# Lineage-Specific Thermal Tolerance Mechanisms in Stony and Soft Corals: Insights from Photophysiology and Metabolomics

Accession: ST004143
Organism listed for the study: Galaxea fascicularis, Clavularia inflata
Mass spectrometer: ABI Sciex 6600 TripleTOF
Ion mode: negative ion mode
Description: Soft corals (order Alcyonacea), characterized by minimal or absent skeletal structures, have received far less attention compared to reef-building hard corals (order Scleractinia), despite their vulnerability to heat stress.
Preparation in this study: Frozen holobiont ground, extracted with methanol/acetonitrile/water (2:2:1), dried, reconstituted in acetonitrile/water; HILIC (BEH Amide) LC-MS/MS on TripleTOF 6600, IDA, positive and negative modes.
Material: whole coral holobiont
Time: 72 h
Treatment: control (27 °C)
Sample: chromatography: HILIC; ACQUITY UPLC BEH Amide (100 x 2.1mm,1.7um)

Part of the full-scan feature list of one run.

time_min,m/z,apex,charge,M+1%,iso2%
6.19,986.870,2.1e6,-,-,-
6.19,701.456,2.1e6,-,-,-
6.19,807.421,2.1e6,-,-,-
6.19,929.924,2.0e6,-,-,-
6.19,1003.911,1.9e6,-,-,-
6.19,736.896,1.9e6,-,-,-
6.19,652.439,1.9e6,2,57,-
6.19,754.439,1.9e6,-,-,-
6.19,1006.866,1.9e6,-,-,-
6.19,881.405,1.9e6,-,-,-
6.19,763.463,1.8e6,2,145,-
6.19,713.436,1.8e6,-,-,-
6.19,73.000,1.8e6,-,-,-
6.19,795.440,1.8e6,-,-,-
6.19,669.479,1.7e6,-,-,-
6.19,982.906,1.7e6,2,90,-
6.19,108.007,1.7e6,-,-,-
6.19,840.405,1.7e6,-,-,-
6.19,957.848,1.7e6,-,-,-
6.19,1104.817,1.7e6,-,-,-
6.19,478.975,1.7e6,-,-,-
6.19,1068.873,1.6e6,-,-,-
6.19,742.458,1.6e6,-,-,-
6.19,758.403,1.6e6,-,-,-
6.19,537.017,1.6e6,-,-,-
6.19,565.969,1.6e6,-,-,-
6.19,628.478,1.5e6,-,-,-
6.19,938.947,1.5e6,-,-,-
6.19,910.429,1.5e6,-,-,-
6.19,599.457,1.5e6,-,-,-
6.19,660.454,1.5e6,-,-,-
6.19,970.925,1.4e6,-,-,-
6.19,819.403,1.4e6,-,-,-
6.19,932.878,1.4e6,-,-,-
6.19,842.860,1.4e6,-,-,-
6.19,898.448,1.3e6,-,-,-
6.19,1035.887,1.3e6,-,-,-
6.19,783.459,1.3e6,-,-,-
6.19,587.477,1.2e6,-,-,-
6.19,1059.849,1.2e6,-,-,-
6.19,1096.885,1.2e6,-,-,-
6.19,540.913,1.2e6,-,-,-
6.19,872.385,1.2e6,-,-,-
6.19,836.442,1.2e6,-,-,-
6.19,770.977,1.2e6,-,-,-
6.19,979.947,1.2e6,-,-,-
6.19,1133.836,1.2e6,-,-,-
6.19,619.020,1.1e6,-,-,-
6.19,1023.904,1.1e6,-,-,-
6.19,845.466,1.1e6,-,-,-
6.19,569.934,1.1e6,-,-,-
6.19,975.391,1.1e6,2,111,-
6.19,942.408,1.1e6,-,-,-
6.19,864.961,1.1e6,-,-,-
6.19,951.430,9.7e5,-,-,-
6.19,619.452,9.2e5,-,-,-
6.19,1092.836,9.0e5,-,-,-
6.19,82.112,8.9e5,-,-,-
6.19,654.893,8.9e5,-,-,-
6.19,635.003,8.6e5,-,-,-
6.19,232.966,8.2e5,-,-,-
6.19,534.016,7.9e5,-,-,-
6.19,730.477,7.6e5,-,-,-
6.19,77.444,7.5e5,-,-,-
6.19,518.022,7.2e5,-,-,-
6.19,966.371,7.1e5,-,-,-
6.19,952.170,7.0e5,-,-,-
6.19,905.368,6.9e5,-,-,-
6.19,864.368,6.6e5,-,-,-
6.19,195.039,6.5e5,-,-,-
6.19,75.663,6.4e5,-,-,-
6.19,232.925,6.4e5,-,-,-
6.20,638.947,5.0e6,-,-,-
6.20,856.944,4.2e6,-,-,-
6.20,897.947,2.9e6,-,-,-
6.20,945.868,2.8e6,-,-,-
6.20,729.976,2.8e6,-,-,-
6.20,557.953,2.6e6,-,-,-
6.20,791.982,2.6e6,-,-,-
6.20,683.914,2.6e6,-,-,-
6.20,722.461,2.5e6,-,-,-
6.20,606.970,2.5e6,-,-,-
6.20,953.885,2.3e6,-,-,-
6.20,816.444,2.3e6,2,51,-
6.20,640.458,2.2e6,2,77,-
6.20,710.480,2.1e6,-,-,-
6.20,869.427,1.8e6,2,109,-
6.20,545.973,1.7e6,-,-,-
6.20,705.421,1.6e6,2,87,-
6.20,766.419,1.6e6,-,-,-
6.20,822.864,1.6e6,-,-,-
6.20,823.958,1.5e6,-,-,-
6.20,1109.873,1.5e6,-,-,-
6.20,354.016,1.5e6,-,-,-
6.20,934.390,1.4e6,2,79,-
6.20,673.028,1.4e6,-,-,-
6.20,989.826,1.3e6,-,-,-
6.20,209.004,1.3e6,-,-,-
6.20,883.862,1.3e6,-,-,-
6.20,1145.817,1.2e6,-,-,-
6.20,672.436,1.1e6,-,-,-
6.20,852.387,1.1e6,2,99,-
6.20,288.008,1.1e6,-,-,-
6.20,436.019,1.1e6,-,-,-
6.20,725.419,1.1e6,-,-,-
6.20,206.005,1.1e6,-,-,-
6.20,799.404,1.0e6,2,119,-
6.20,889.425,1.0e6,-,-,-
6.20,1051.833,1.0e6,-,-,-
6.20,1010.831,9.7e5,-,-,-
6.20,1154.926,8.9e5,-,-,-
6.20,611.437,8.7e5,-,-,-
6.20,374.005,8.4e5,-,-,-
6.21,630.932,2.4e6,-,-,-
6.21,642.913,1.8e6,-,-,-
6.21,557.979,1.2e6,-,-,-
6.21,834.844,1.1e6,-,-,-
6.21,377.977,7.1e5,-,-,-
6.22,434.949,4.1e6,-,-,-
6.22,162.960,9.5e5,-,-,-
6.22,310.935,6.4e5,-,-,-
6.24,392.938,9.9e5,-,-,-
6.25,299.006,1.1e6,-,-,-
6.26,367.112,1.3e6,-,-,-
6.26,301.141,7.1e5,-,-,-
6.26,100.986,6.3e5,-,-,-
6.27,236.114,3.2e6,1,12,-
6.27,310.151,1.3e6,-,-,-
6.27,118.005,1.1e6,-,-,-
6.29,115.040,8.6e5,-,-,-
6.29,163.043,6.5e5,-,-,-
6.30,91.030,7.9e6,-,-,-
6.30,128.968,1.2e6,-,-,-
6.32,103.004,9.1e5,-,-,-
6.34,99.020,9.3e6,-,-,-
6.34,242.080,3.9e6,-,-,-
6.34,316.117,1.1e6,-,-,-
6.34,171.006,6.8e5,-,-,-
6.37,168.028,4.1e6,-,-,-
6.37,250.031,2.3e6,-,-,-
6.38,267.072,6.0e6,1,10,-
6.38,128.035,3.0e6,-,-,-
6.38,102.056,2.5e6,-,-,-
6.38,332.034,9.9e5,-,-,-
6.38,414.037,7.9e5,-,-,-
6.38,110.000,7.4e5,-,-,-
6.39,87.020,5.6e6,-,-,-
6.40,116.929,8.4e6,-,-,-
6.40,149.995,6.2e6,-,-,-
6.41,280.104,7.5e5,-,-,-
6.45,125.024,7.2e5,-,-,-
6.45,171.068,7.1e5,-,-,-
6.45,367.105,6.6e5,-,-,-
6.46,159.043,6.3e5,-,-,-
6.47,106.041,6.6e6,-,-,-
6.47,82.041,5.1e6,-,-,-
6.47,93.009,4.8e6,-,-,-
6.48,87.009,3.0e6,-,-,-
6.48,99.009,1.0e6,-,-,-
6.48,144.067,9.6e5,-,-,-
6.48,101.024,9.3e5,-,-,-
6.48,193.035,8.7e5,-,-,-
6.48,195.051,7.6e5,-,-,-
6.48,182.047,7.2e5,-,-,-
6.48,131.046,7.1e5,-,-,-
6.49,161.046,8.6e6,1,8,3
6.49,177.041,3.4e6,1,7,9
6.49,278.981,2.3e6,1,13,-
6.49,359.119,2.2e6,1,11,-
6.49,104.035,1.9e6,-,-,-
6.49,145.062,1.4e6,-,-,-
6.49,159.030,1.4e6,-,-,-
6.49,222.062,1.2e6,-,-,-
6.49,215.033,1.2e6,-,-,-
6.49,129.019,8.8e5,-,-,-
6.49,552.999,8.6e5,-,-,-
6.49,172.063,8.2e5,-,-,-
6.50,717.006,6.4e5,1,39,-
6.52,132.030,7.8e5,-,-,-
6.53,273.038,4.1e6,-,-,-
6.53,106.005,6.9e5,-,-,-
6.53,341.109,6.3e5,-,-,-
6.56,126.970,3.3e6,-,-,-
6.58,134.047,8.3e5,-,-,-
6.59,99.020,9.3e6,-,-,-
6.59,486.250,6.2e5,-,-,-
6.60,238.870,3.2e6,-,-,-
6.60,237.871,2.8e6,-,-,-
6.60,272.883,2.0e6,-,-,-
6.60,236.870,1.8e6,-,-,-
6.60,242.873,1.8e6,-,-,-
6.60,162.893,8.4e5,-,-,-
6.60,159.894,6.4e5,-,-,-
6.61,240.871,4.2e6,-,-,-
6.61,234.872,2.9e6,-,-,-
6.61,239.871,1.9e6,-,-,-
6.61,503.162,8.4e5,-,-,-
6.63,283.029,1.6e6,-,-,-
6.63,381.009,8.3e5,-,-,-
6.66,99.020,9.5e6,-,-,-
